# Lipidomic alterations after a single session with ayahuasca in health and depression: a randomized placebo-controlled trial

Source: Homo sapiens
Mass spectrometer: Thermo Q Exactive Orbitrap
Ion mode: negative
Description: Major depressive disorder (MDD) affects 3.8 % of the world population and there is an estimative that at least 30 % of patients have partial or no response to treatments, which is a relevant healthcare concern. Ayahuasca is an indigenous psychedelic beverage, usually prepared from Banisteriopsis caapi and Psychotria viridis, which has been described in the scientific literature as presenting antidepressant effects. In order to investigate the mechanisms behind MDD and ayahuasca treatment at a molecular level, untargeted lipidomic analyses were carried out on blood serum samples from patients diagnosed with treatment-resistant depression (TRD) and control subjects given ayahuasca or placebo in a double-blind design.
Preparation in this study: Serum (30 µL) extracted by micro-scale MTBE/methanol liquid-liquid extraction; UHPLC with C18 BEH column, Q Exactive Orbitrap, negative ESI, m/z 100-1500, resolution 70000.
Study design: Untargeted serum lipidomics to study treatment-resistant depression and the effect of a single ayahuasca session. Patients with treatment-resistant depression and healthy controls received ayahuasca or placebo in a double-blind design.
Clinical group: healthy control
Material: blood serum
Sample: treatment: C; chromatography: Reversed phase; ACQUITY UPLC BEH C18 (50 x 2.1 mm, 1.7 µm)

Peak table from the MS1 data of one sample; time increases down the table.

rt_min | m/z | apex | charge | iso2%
4.96 | 140.9722 | 1.3e5 | - | -
4.96 | 224.0233 | 9.9e4 | - | -
4.96 | 259.1552 | 7.2e4 | - | -
4.97 | 217.1081 | 6.8e4 | - | -
4.98 | 271.1916 | 6.0e4 | - | -
4.99 | 534.8202 | 7.3e4 | - | -
4.99 | 483.2629 | 6.2e4 | - | -
4.99 | 286.9510 | 6.1e4 | - | -
5.01 | 125.9000 | 8.9e4 | - | -
5.01 | 223.7983 | 6.8e4 | - | -
5.01 | 139.0765 | 6.5e4 | - | -
5.01 | 496.3131 | 6.4e4 | - | -
5.01 | 231.0873 | 6.4e4 | - | -
5.01 | 229.1080 | 6.1e4 | - | -
5.03 | 140.9736 | 1.1e5 | - | -
5.03 | 229.1443 | 8.0e4 | - | -
5.04 | 471.2818 | 8.9e4 | - | -
5.04 | 253.1444 | 6.8e4 | - | -
5.06 | 146.9599 | 1.2e5 | - | -
5.06 | 300.0807 | 1.1e5 | - | -
5.06 | 391.3156 | 7.6e4 | - | -
5.06 | 156.9515 | 6.3e4 | - | -
5.07 | 141.0111 | 2.5e5 | - | -
5.07 | 141.0611 | 1.3e5 | - | -
5.07 | 113.0609 | 8.6e4 | - | -
5.07 | 457.9983 | 7.4e4 | - | -
5.07 | 257.1030 | 7.3e4 | - | -
5.07 | 358.9464 | 6.1e4 | - | -
5.08 | 149.0607 | 8.1e4 | - | -
5.08 | 347.8782 | 5.9e4 | - | -
5.09 | 552.3305 | 1.3e5 | - | -
5.09 | 169.0170 | 6.2e4 | - | -
5.09 | 343.0367 | 6.1e4 | - | -
5.09 | 211.9312 | 6.1e4 | - | -
5.11 | 189.9795 | 7.4e4 | - | -
5.11 | 369.3009 | 6.6e4 | - | -
5.11 | 188.9718 | 6.0e4 | - | -
5.12 | 227.1291 | 1.1e5 | - | -
5.12 | 372.8658 | 7.3e4 | - | -
5.12 | 154.0146 | 6.6e4 | - | -
5.12 | 415.2338 | 6.5e4 | - | -
5.12 | 371.1706 | 6.4e4 | - | -
5.12 | 389.0764 | 6.1e4 | - | -
5.12 | 225.1495 | 5.8e4 | - | -
5.13 | 578.3464 | 2.0e5 | - | -
5.13 | 206.9804 | 5.9e4 | - | -
5.14 | 285.2709 | 6.1e4 | - | -
5.15 | 572.8049 | 7.1e4 | - | -
5.15 | 127.0765 | 6.8e4 | - | -
5.15 | 313.2388 | 6.8e4 | - | -
5.15 | 197.0202 | 6.4e4 | - | -
5.17 | 271.2281 | 1.1e5 | - | -
5.17 | 541.3230 | 8.1e4 | - | -
5.17 | 343.1760 | 7.6e4 | - | -
5.18 | 167.0713 | 6.8e4 | - | -
5.19 | 197.9631 | 1.5e5 | - | -
5.19 | 375.1660 | 6.8e4 | - | -
5.19 | 173.0455 | 6.2e4 | - | -
5.20 | 365.2464 | 2.2e5 | - | -
5.20 | 375.2749 | 8.7e4 | - | -
5.20 | 183.0047 | 7.6e4 | - | -
5.20 | 316.9246 | 6.8e4 | - | -
5.20 | 216.9847 | 6.4e4 | - | -
5.20 | 298.2469 | 6.2e4 | - | -
5.22 | 407.2652 | 7.4e4 | - | -
5.22 | 624.2361 | 7.3e4 | - | -
5.22 | 333.1555 | 5.8e4 | - | -
5.23 | 216.9889 | 1.4e5 | - | -
5.23 | 295.2642 | 9.9e4 | - | -
5.23 | 153.0921 | 6.5e4 | - | -
5.24 | 183.0329 | 6.3e4 | - | -
5.24 | 184.0979 | 6.2e4 | - | -
5.25 | 146.9599 | 1.2e5 | - | -
5.25 | 217.0865 | 1.1e5 | - | -
5.27 | 117.0558 | 8.8e4 | - | -
5.27 | 227.0925 | 7.7e4 | - | -
5.27 | 240.9454 | 7.3e4 | - | -
5.28 | 113.0244 | 6.7e4 | - | -
5.28 | 469.3102 | 6.6e4 | - | -
5.29 | 188.9718 | 6.6e4 | - | -
5.29 | 243.1962 | 6.0e4 | - | -
5.29 | 189.0073 | 5.8e4 | - | -
5.32 | 465.3418 | 1.4e5 | - | -
5.32 | 213.1135 | 6.3e4 | - | -
5.33 | 141.0614 | 1.3e5 | - | -
5.33 | 218.9632 | 8.8e4 | - | -
5.33 | 194.9281 | 7.8e4 | - | -
5.33 | 213.0769 | 6.4e4 | - | -
5.33 | 232.0611 | 6.1e4 | - | -
5.34 | 372.8655 | 6.2e4 | - | -
5.35 | 459.2603 | 6.2e4 | - | -
5.37 | 217.0136 | 2.7e5 | - | -
5.37 | 157.0355 | 6.9e4 | - | -
5.38 | 445.2434 | 6.6e4 | - | -
5.38 | 283.1916 | 6.6e4 | - | -
5.39 | 433.9547 | 7.5e4 | - | -
5.39 | 435.8609 | 7.5e4 | - | -
5.39 | 142.9097 | 6.8e4 | - | -
5.40 | 512.8384 | 9.3e4 | - | -
5.40 | 237.9506 | 7.5e4 | - | -
5.40 | 189.0073 | 6.2e4 | - | -
5.41 | 259.1187 | 9.0e4 | - | -
5.41 | 301.1657 | 7.9e4 | - | -
5.43 | 280.9741 | 2.4e5 | - | -
5.43 | 392.2656 | 1.5e5 | - | -
5.43 | 483.2631 | 9.5e4 | - | -
5.43 | 345.1554 | 9.1e4 | - | -
5.43 | 129.0194 | 6.7e4 | - | -
5.44 | 252.9786 | 1.6e5 | - | -
5.44 | 389.4966 | 1.5e5 | - | -
5.44 | 389.0790 | 1.3e5 | - | -
5.44 | 217.0862 | 1.2e5 | - | -
5.44 | 616.3263 | 9.9e4 | - | -
5.44 | 531.2840 | 9.9e4 | - | -
5.44 | 301.0777 | 8.3e4 | - | -
5.44 | 327.2542 | 7.7e4 | - | -
5.44 | 845.6102 | 7.5e4 | - | -
5.44 | 122.0247 | 7.0e4 | - | -
5.45 | 250.9815 | 3.5e5 | - | -
5.45 | 618.2984 | 2.4e5 | 1 | -
5.45 | 591.2796 | 1.6e5 | - | -
5.45 | 513.3024 | 1.3e5 | - | -
5.45 | 139.0071 | 1.2e5 | - | -
5.45 | 372.2753 | 1.1e5 | - | -
5.45 | 389.0909 | 9.8e4 | - | -
5.45 | 140.9739 | 9.7e4 | - | -
5.45 | 245.1394 | 9.6e4 | - | -
5.45 | 276.9313 | 9.0e4 | - | -
5.45 | 412.9502 | 8.4e4 | - | -
5.45 | 216.9847 | 8.4e4 | - | -
5.45 | 217.1081 | 8.3e4 | - | -
5.45 | 300.2626 | 8.0e4 | - | -
5.45 | 343.1762 | 7.5e4 | - | -
5.45 | 100.9337 | 6.1e4 | - | -
5.46 | 540.3211 | 3.9e5 | 1 | -
5.46 | 158.9754 | 3.6e5 | - | -
5.46 | 132.8678 | 3.4e5 | - | -
5.46 | 282.9712 | 1.5e5 | - | -
5.46 | 442.9797 | 1.3e5 | - | -
5.46 | 614.9842 | 1.1e5 | - | -
5.46 | 125.9000 | 1.0e5 | - | -
5.46 | 173.0454 | 9.5e4 | - | -
5.46 | 318.0368 | 9.0e4 | - | -
5.46 | 431.2286 | 8.8e4 | - | -
5.46 | 285.2073 | 8.8e4 | - | -
5.46 | 185.0278 | 8.2e4 | - | -
5.46 | 452.0728 | 7.2e4 | - | -
5.46 | 215.1652 | 7.1e4 | - | -
5.48 | 357.1919 | 9.7e4 | - | -
5.48 | 253.1444 | 8.1e4 | - | -
5.48 | 157.9941 | 8.1e4 | - | -
5.48 | 369.3009 | 7.8e4 | - | -
5.48 | 245.1031 | 7.3e4 | - | -
5.48 | 231.0873 | 6.8e4 | - | -
5.48 | 415.1976 | 6.0e4 | - | -
5.49 | 159.1026 | 1.0e5 | - | -
5.49 | 283.1917 | 7.4e4 | - | -
5.49 | 154.0147 | 6.5e4 | - | -
5.50 | 146.9597 | 9.5e4 | - | -
5.51 | 123.0564 | 8.5e4 | - | -
5.51 | 433.2082 | 6.5e4 | - | -
5.53 | 189.9796 | 7.9e4 | - | -
5.54 | 259.1553 | 9.1e4 | - | -
5.54 | 223.7982 | 6.9e4 | - | -
5.54 | 227.0925 | 6.7e4 | - | -
5.54 | 217.1081 | 6.3e4 | - | -
5.55 | 140.9721 | 1.3e5 | - | -
5.55 | 141.0244 | 1.2e5 | - | -
5.55 | 387.2026 | 8.6e4 | - | -
5.55 | 356.9768 | 6.8e4 | - | -
5.55 | 188.9718 | 6.7e4 | - | -
5.55 | 305.1608 | 6.1e4 | - | -
5.56 | 406.9363 | 7.8e4 | - | -
5.56 | 146.9184 | 6.3e4 | - | -
5.56 | 285.2071 | 6.1e4 | - | -
5.56 | 163.0764 | 6.0e4 | - | -
5.58 | 197.9631 | 1.5e5 | - | -
5.58 | 336.9519 | 1.0e5 | - | -
5.58 | 217.0210 | 8.2e4 | - | -
5.58 | 225.1495 | 7.3e4 | - | -
5.59 | 470.2606 | 1.0e5 | - | -
5.59 | 369.3011 | 8.1e4 | - | -
5.59 | 165.0408 | 7.6e4 | - | -
5.59 | 564.3310 | 7.0e4 | - | -
5.59 | 290.9060 | 6.5e4 | - | -
5.59 | 435.8615 | 6.2e4 | - | -
5.60 | 381.3374 | 1.0e5 | - | -
5.60 | 513.3030 | 8.8e4 | - | -
5.60 | 294.1794 | 8.5e4 | - | -
5.60 | 619.3002 | 7.4e4 | - | -
5.60 | 123.0564 | 6.9e4 | - | -
5.60 | 141.0557 | 6.8e4 | - | -
5.60 | 413.2204 | 6.6e4 | - | -
5.60 | 189.0074 | 6.4e4 | - | -
5.61 | 597.2175 | 6.8e4 | - | -
5.62 | 218.9633 | 6.7e4 | - | -
5.62 | 445.2436 | 6.1e4 | - | -
5.62 | 149.0094 | 5.9e4 | - | -
5.64 | 225.1134 | 8.5e4 | - | -
5.65 | 660.3493 | 1.2e5 | - | -
5.65 | 141.0073 | 7.7e4 | - | -
5.65 | 216.9853 | 7.1e4 | - | -
5.65 | 122.0248 | 6.4e4 | - | -
5.65 | 197.1183 | 6.0e4 | - | -
5.65 | 259.1189 | 6.0e4 | - | -
5.65 | 182.9886 | 5.9e4 | - | -
5.66 | 364.9283 | 6.7e4 | - | -
5.66 | 332.8842 | 6.2e4 | - | -
5.67 | 316.9246 | 7.1e4 | - | -
5.67 | 149.0607 | 7.0e4 | - | -
5.69 | 171.0663 | 7.1e4 | - | -
5.70 | 476.9848 | 1.0e5 | - | -
5.70 | 230.0281 | 8.0e4 | - | -
5.70 | 256.9580 | 6.4e4 | - | -
5.70 | 229.0446 | 6.1e4 | - | -
5.70 | 435.8605 | 5.9e4 | - | -
5.71 | 139.0230 | 1.1e5 | - | -
5.71 | 146.9708 | 1.1e5 | - | -
5.71 | 125.9002 | 1.1e5 | - | -
5.71 | 375.1661 | 7.7e4 | - | -
5.71 | 197.0823 | 6.0e4 | - | -
5.72 | 492.2466 | 8.6e4 | - | -
5.72 | 300.2627 | 8.4e4 | - | -
5.72 | 229.1078 | 7.2e4 | - | -
5.72 | 301.1656 | 6.8e4 | - | -
5.72 | 172.1060 | 6.6e4 | - | -
5.72 | 313.2383 | 6.5e4 | - | -
5.72 | 451.8753 | 6.3e4 | - | -
5.74 | 136.8630 | 9.0e4 | - | -
5.74 | 169.0170 | 8.1e4 | - | -
5.74 | 347.8781 | 6.3e4 | - | -
5.75 | 391.3154 | 8.1e4 | - | -
5.76 | 146.9719 | 1.2e5 | - | -
5.76 | 236.9530 | 1.0e5 | - | -
5.76 | 547.3115 | 9.8e4 | - | -
5.77 | 148.9701 | 2.4e5 | - | -
5.77 | 234.9286 | 7.6e4 | - | -
5.77 | 469.3105 | 6.9e4 | - | -
5.79 | 422.3276 | 9.7e4 | - | -
5.79 | 175.0975 | 9.6e4 | - | -
5.79 | 343.1761 | 8.0e4 | - | -
5.79 | 572.8048 | 6.5e4 | - | -
5.80 | 141.0113 | 2.7e5 | - | -
5.80 | 146.9598 | 1.1e5 | - | -
5.80 | 318.0365 | 8.2e4 | - | -
5.80 | 147.9701 | 5.9e4 | - | -
5.81 | 301.0106 | 9.6e4 | - | -
5.81 | 494.3414 | 8.5e4 | - | -
5.81 | 285.2072 | 8.4e4 | - | -
5.81 | 290.9058 | 6.6e4 | - | -
5.81 | 616.3248 | 5.9e4 | - | -
5.81 | 550.8396 | 5.9e4 | - | -
5.82 | 412.9502 | 9.1e4 | - | -
5.82 | 233.9786 | 7.9e4 | - | -
5.82 | 153.0921 | 7.5e4 | - | -
5.82 | 136.0166 | 5.9e4 | - | -
5.83 | 217.0131 | 2.8e5 | - | -
5.83 | 345.1555 | 7.1e4 | - | -
5.83 | 131.0350 | 6.5e4 | - | -
5.83 | 259.1186 | 6.3e4 | - | -
5.85 | 371.2077 | 7.2e4 | - | -
5.85 | 361.1867 | 6.4e4 | - | -
5.85 | 299.1865 | 6.0e4 | - | -
5.85 | 375.2029 | 6.0e4 | - | -
5.87 | 366.2706 | 9.3e4 | - | -
5.88 | 216.9192 | 1.5e5 | - | -
5.88 | 140.9721 | 1.3e5 | - | -
5.88 | 231.9433 | 6.6e4 | - | -
5.88 | 534.8206 | 6.5e4 | - | -
5.90 | 141.0112 | 2.3e5 | - | -
5.90 | 217.0174 | 1.2e5 | - | -
5.90 | 215.1653 | 7.1e4 | - | -
5.90 | 213.1135 | 6.5e4 | - | -
5.90 | 167.0714 | 6.2e4 | - | -
5.91 | 146.9597 | 1.1e5 | - | -
5.91 | 389.1815 | 6.0e4 | - | -
5.92 | 217.0868 | 1.5e5 | - | -
5.92 | 141.0610 | 1.3e5 | - | -
5.92 | 216.9888 | 1.2e5 | - | -
5.92 | 301.1292 | 6.4e4 | - | -
5.92 | 147.0134 | 6.3e4 | - | -
5.92 | 435.8608 | 6.3e4 | - | -
5.92 | 139.0766 | 6.2e4 | - | -
5.93 | 541.3233 | 6.5e4 | - | -
5.93 | 317.1968 | 6.2e4 | - | -
5.95 | 184.0979 | 7.3e4 | - | -
5.95 | 301.0777 | 6.8e4 | - | -
5.95 | 218.9632 | 6.6e4 | - | -
5.95 | 245.1030 | 6.3e4 | - | -
5.96 | 465.2798 | 8.5e4 | - | -
5.96 | 472.9168 | 6.4e4 | - | -
5.96 | 183.0331 | 6.0e4 | - | -
5.96 | 550.8394 | 6.0e4 | - | -
5.97 | 508.3569 | 6.5e4 | - | -
5.98 | 378.9850 | 1.1e5 | - | -
5.98 | 303.1449 | 5.9e4 | - | -
5.99 | 217.1080 | 8.7e4 | - | -
5.99 | 189.0073 | 7.4e4 | - | -
5.99 | 253.1445 | 6.9e4 | - | -
5.99 | 403.1969 | 6.6e4 | - | -
5.99 | 375.2025 | 5.9e4 | - | -
6.01 | 216.9166 | 1.4e5 | - | -
6.01 | 415.3067 | 1.3e5 | - | -
6.01 | 226.1451 | 7.2e4 | - | -
6.01 | 492.2467 | 7.0e4 | - | -
6.01 | 256.9582 | 6.9e4 | - | -
6.03 | 375.1660 | 9.1e4 | - | -
6.03 | 154.0146 | 7.1e4 | - | -
6.03 | 234.9286 | 6.6e4 | - | -
6.03 | 172.1062 | 6.1e4 | - | -
6.04 | 465.3419 | 1.6e5 | - | -
6.04 | 344.9989 | 8.7e4 | - | -
6.04 | 355.0105 | 7.6e4 | - | -
6.06 | 375.2935 | 1.0e5 | - | -
6.06 | 291.0075 | 6.5e4 | - | -
6.06 | 412.8736 | 6.3e4 | - | -
6.07 | 147.9630 | 1.6e5 | - | -
6.07 | 217.0178 | 1.2e5 | - | -
6.07 | 142.9097 | 7.3e4 | - | -
6.07 | 413.2208 | 6.2e4 | - | -
6.08 | 423.3843 | 1.0e5 | - | -
6.08 | 183.0047 | 9.6e4 | - | -
6.08 | 176.9810 | 9.5e4 | - | -
6.09 | 309.2801 | 2.2e5 | - | -
6.09 | 146.9598 | 1.1e5 | - | -
6.09 | 123.0564 | 6.4e4 | - | -
6.09 | 512.8381 | 6.2e4 | - | -
6.09 | 178.1237 | 6.2e4 | - | -
6.11 | 203.0297 | 1.5e5 | - | -
6.11 | 391.3155 | 8.6e4 | - | -
6.11 | 459.2607 | 6.3e4 | - | -
6.11 | 253.1445 | 5.9e4 | - | -
6.12 | 141.0112 | 2.4e5 | - | -
6.12 | 480.3092 | 1.1e5 | - | -
6.12 | 157.0505 | 8.2e4 | - | -
6.12 | 433.2083 | 7.4e4 | - | -
6.12 | 356.9768 | 7.2e4 | - | -
6.12 | 259.1553 | 7.0e4 | - | -
6.12 | 469.3112 | 6.5e4 | - | -
6.12 | 445.2433 | 6.4e4 | - | -
6.13 | 483.2633 | 1.2e5 | - | -
6.13 | 415.2338 | 7.7e4 | - | -
6.14 | 111.0200 | 7.9e4 | - | -
6.14 | 216.9847 | 6.6e4 | - | -
6.14 | 343.1761 | 6.2e4 | - | -
6.14 | 591.2796 | 6.2e4 | - | -
6.14 | 197.1184 | 6.2e4 | - | -
6.15 | 378.0588 | 7.5e4 | - | -
6.15 | 208.0982 | 6.0e4 | - | -
6.17 | 173.0454 | 7.0e4 | - | -
6.17 | 333.1555 | 6.1e4 | - | -
6.17 | 154.9440 | 6.1e4 | - | -
6.19 | 424.8564 | 5.9e4 | - | -
6.20 | 604.3621 | 1.0e5 | - | -
6.20 | 189.0074 | 7.4e4 | - | -
6.20 | 343.0369 | 7.0e4 | - | -
6.20 | 418.9673 | 5.8e4 | - | -
6.22 | 136.8630 | 7.9e4 | - | -
6.22 | 182.9886 | 7.1e4 | - | -
6.22 | 225.1133 | 6.5e4 | - | -
6.22 | 389.2180 | 6.1e4 | - | -
6.22 | 403.1970 | 6.0e4 | - | -
6.23 | 141.0111 | 2.5e5 | - | -
6.23 | 290.9057 | 7.5e4 | - | -
6.23 | 129.0194 | 6.6e4 | - | -
6.23 | 153.0920 | 6.0e4 | - | -
6.23 | 136.0166 | 5.8e4 | - | -
6.24 | 141.0616 | 1.2e5 | - | -
6.24 | 331.1763 | 9.1e4 | - | -
6.24 | 412.9504 | 9.1e4 | - | -
6.24 | 364.9281 | 8.5e4 | - | -
6.24 | 229.1443 | 8.2e4 | - | -
6.24 | 167.0713 | 6.7e4 | - | -
6.24 | 157.9942 | 6.4e4 | - | -
6.24 | 418.9132 | 6.2e4 | - | -
6.25 | 369.3011 | 9.2e4 | - | -
6.27 | 216.9888 | 1.3e5 | - | -
6.27 | 146.9720 | 1.3e5 | - | -
6.27 | 113.0608 | 9.6e4 | - | -
6.27 | 127.0765 | 7.5e4 | - | -
6.27 | 428.9149 | 7.3e4 | - | -
6.27 | 157.0356 | 6.6e4 | - | -
6.27 | 391.3157 | 6.1e4 | - | -
6.28 | 206.9805 | 6.1e4 | - | -
6.28 | 371.2077 | 6.0e4 | - | -
6.29 | 372.8656 | 6.4e4 | - | -
6.29 | 412.8738 | 6.1e4 | - | -
6.29 | 512.8383 | 6.0e4 | - | -
6.30 | 274.9621 | 8.7e4 | - | -
6.30 | 229.1079 | 8.1e4 | - | -
6.30 | 320.9972 | 6.7e4 | - | -
6.30 | 188.0104 | 6.4e4 | - | -
6.30 | 301.1293 | 5.9e4 | - | -
6.30 | 226.1450 | 5.9e4 | - | -
6.31 | 219.9992 | 9.5e4 | - | -
6.31 | 442.8665 | 8.4e4 | - | -
6.31 | 234.9287 | 6.7e4 | - | -
6.31 | 332.8840 | 6.0e4 | - | -
6.33 | 403.3066 | 1.7e5 | - | -
6.33 | 301.1656 | 7.7e4 | - | -
